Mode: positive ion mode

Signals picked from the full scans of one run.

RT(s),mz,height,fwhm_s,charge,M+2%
173,501.601,5.3e3,2,3,-
173,531.790,4.7e3,2,-,-
173,547.320,3.8e3,2,3,-
173,886.521,3.1e3,2,-,-
173,748.887,8.3e3,2,2,-
173,512.243,7.3e3,2,3,-
173,634.822,4.5e3,2,2,-
173,384.438,3.5e3,2,-,-
173,177.951,4.7e3,12,-,-
173,562.624,4.6e3,2,3,-
173,634.814,4.0e3,2,2,-
174,500.782,5.0e3,2,-,-
174,346.505,3.2e3,1,-,-
174,503.892,5.7e3,3,-,-
174,504.090,4.5e3,2,-,-
174,629.605,3.5e3,3,-,-
174,236.073,3.4e3,4,-,-
174,525.285,1.8e4,2,1,-
174,255.945,1.2e4,3,-,-
174,445.257,7.2e3,2,2,-
174,445.006,6.8e3,2,-,-
174,523.764,5.9e3,2,-,-
174,503.685,3.9e3,3,-,-
174,503.303,3.4e3,3,-,-
175,295.158,7.7e3,2,3,-
175,845.503,3.3e3,1,-,-
175,494.277,1.3e4,1,2,-
175,329.852,1.2e4,2,3,-
175,442.228,5.9e3,2,2,-
175,380.221,4.3e3,2,2,-
175,394.859,4.5e3,3,3,-
175,573.972,3.1e3,2,-,-
176,471.259,2.2e4,2,-,-
176,471.010,2.2e4,2,2,-
176,471.508,1.2e4,2,-,-
176,627.670,9.2e3,3,3,-
176,304.210,6.3e3,2,-,-
176,572.812,6.2e3,2,2,-
176,471.762,5.3e3,2,-,-
176,583.797,4.8e3,3,2,-
176,528.789,1.5e4,2,2,-
176,515.950,7.4e3,2,1,-
176,389.196,7.3e3,3,3,-
176,632.960,6.9e3,2,3,-
176,583.285,3.9e3,3,-,-
176,516.619,3.3e3,2,3,-
177,475.477,5.1e3,2,-,-
177,257.979,4.3e3,4,-,-
177,412.884,2.1e4,2,3,-
177,441.268,2.0e4,2,2,-
177,621.838,1.6e4,2,2,-
177,618.823,1.2e4,2,2,-
177,661.317,7.7e3,2,2,-
177,343.541,7.6e3,2,3,-
177,629.818,6.8e3,2,2,-
177,309.921,6.0e3,2,-,-
177,171.112,3.9e3,2,-,-
177,648.330,3.8e3,3,3,-
177,310.169,3.7e3,2,-,-
177,495.223,3.6e3,2,-,-
177,653.335,3.2e3,2,2,-
177,672.305,3.1e3,2,2,-
177,400.906,2.0e4,2,-,-
177,571.329,6.1e3,2,2,-
177,579.919,4.6e3,2,3,-
177,648.339,4.2e3,3,-,-
177,448.545,3.8e3,2,-,-
178,441.507,3.9e3,2,2,-
178,537.803,3.4e3,2,-,-
178,272.933,7.6e3,24,-,-
178,607.353,5.1e3,3,-,-
178,322.718,4.7e3,2,-,-
178,564.357,2.1e4,2,1,-
178,569.306,1.5e4,2,-,-
178,606.844,9.0e3,2,-,-
179,177.953,4.4e3,2,-,-
179,255.945,1.4e4,10,-,-
179,441.396,1.2e4,1,-,-
179,956.742,4.0e3,3,-,-
179,516.274,3.7e3,2,-,-
179,641.634,3.6e3,2,3,-
179,466.159,3.6e3,2,-,-
179,628.080,3.3e3,2,-,-
179,126.127,3.2e3,2,-,-
179,611.969,1.3e4,2,3,-
179,459.980,7.7e3,2,-,-
179,468.968,5.4e3,2,-,-
179,531.292,3.9e3,3,2,-
179,304.485,3.5e3,3,3,-
180,265.223,2.3e4,2,2,-
180,438.738,3.9e3,2,-,-
180,304.154,3.6e3,1,-,-
180,455.727,3.2e3,2,2,-
181,540.291,5.3e3,2,-,-
181,596.800,3.6e3,2,-,-
181,188.919,1.3e4,1,-,-
181,231.908,9.5e3,105,-,-
181,280.097,8.7e3,1,-,-
181,273.954,7.7e3,14,-,-
181,179.065,3.5e3,4,-,-
181,257.975,4.6e3,28,-,-
181,236.070,3.5e3,5,-,-
182,543.798,5.1e3,2,2,-
182,472.767,4.9e3,3,2,-
182,409.533,1.8e4,2,3,-
182,608.384,1.3e4,2,1,-
182,627.797,9.2e3,3,2,-
182,613.793,8.9e3,2,2,-
182,613.340,7.0e3,2,-,-
182,605.811,6.1e3,2,2,-
182,616.803,5.8e3,2,2,-
182,427.166,4.5e3,2,-,-
182,410.200,4.0e3,2,-,-
182,553.951,8.0e3,2,3,-
182,453.674,4.6e3,2,-,-
182,407.916,4.4e3,2,3,-
182,548.278,4.0e3,2,-,-
183,485.579,8.0e3,2,3,-
183,565.271,4.4e3,2,1,-
183,643.321,3.8e3,2,3,-
184,457.008,3.8e3,2,2,-
184,520.270,3.3e3,2,3,-
184,551.694,6.5e3,2,-,-
184,540.038,5.5e3,3,2,-
184,539.789,4.8e3,2,-,-
184,551.496,4.7e3,2,-,-
184,615.333,9.7e3,2,-,-
184,327.145,8.4e3,2,-,-
184,551.895,5.2e3,2,-,-
184,609.806,3.8e3,3,-,-
184,689.364,3.8e3,2,-,-
185,443.770,8.8e3,2,2,-
185,558.606,7.4e3,2,-,-
185,817.934,6.3e3,2,2,-
185,491.941,5.7e3,2,-,-
185,177.950,4.5e3,10,-,-
185,597.080,4.4e3,2,-,-
185,597.283,4.1e3,2,-,-
185,609.555,3.3e3,2,-,-
185,588.872,3.1e3,2,-,-
185,457.175,9.3e3,2,-,-
185,481.236,5.2e3,2,3,-
185,722.117,4.3e3,2,2,-
185,459.175,3.3e3,2,-,-
185,569.637,3.1e3,3,-,-
185,556.989,1.3e4,2,3,-
185,409.863,1.1e4,2,-,-
185,436.252,9.2e3,2,2,-
185,605.884,4.9e3,2,-,-
185,756.597,3.9e3,2,1,-
185,427.484,3.5e3,2,2,-
185,606.299,3.5e3,2,-,-
185,834.976,3.3e3,2,2,-
185,558.327,1.0e4,2,2,-
185,652.410,7.9e3,2,1,-
185,756.851,6.9e3,2,2,-
185,757.102,6.6e3,2,-,-
185,605.683,5.4e3,2,-,-
185,486.288,4.8e3,2,2,-
185,614.288,4.7e3,2,-,-
185,326.069,4.2e3,3,-,-
185,541.786,3.8e3,2,2,-
185,606.081,3.7e3,2,-,-
185,605.484,3.5e3,2,-,-
185,427.735,3.5e3,3,-,-
186,422.735,3.9e3,2,-,-
186,726.832,1.1e4,2,2,-
186,411.171,6.3e3,2,-,-
186,443.261,5.2e3,2,-,-
186,591.308,4.3e3,2,-,-
186,497.544,4.1e3,2,3,-
186,443.005,7.6e3,2,-,-
186,348.174,5.7e3,2,2,-
186,590.818,4.7e3,1,-,-
187,243.206,1.7e4,3,1,-
187,536.567,4.7e3,2,3,-
187,539.936,3.9e3,2,3,-
187,599.303,3.4e3,2,-,-
187,689.333,4.0e3,2,-,-
187,651.325,3.6e3,2,3,-
187,326.827,1.2e4,2,-,-
187,489.732,9.3e3,2,2,-
187,680.357,5.5e3,2,-,-
187,675.630,4.0e3,1,3,-
188,556.328,4.4e3,2,3,-
188,935.989,4.1e3,3,-,-
188,663.934,4.1e3,2,-,-
188,664.135,3.8e3,2,-,-
188,936.131,4.3e3,3,-,-
188,936.278,3.3e3,3,-,-
188,706.338,3.2e3,2,2,-
188,497.726,3.2e3,2,-,-
188,423.169,3.4e3,2,-,-
189,273.166,1.7e4,3,-,-
189,696.436,4.9e3,2,-,-
189,491.214,9.7e3,2,3,-
189,573.306,5.6e3,3,-,-
189,573.505,4.4e3,2,-,-
189,713.421,4.2e3,2,-,-
189,229.139,1.3e4,6,1,-
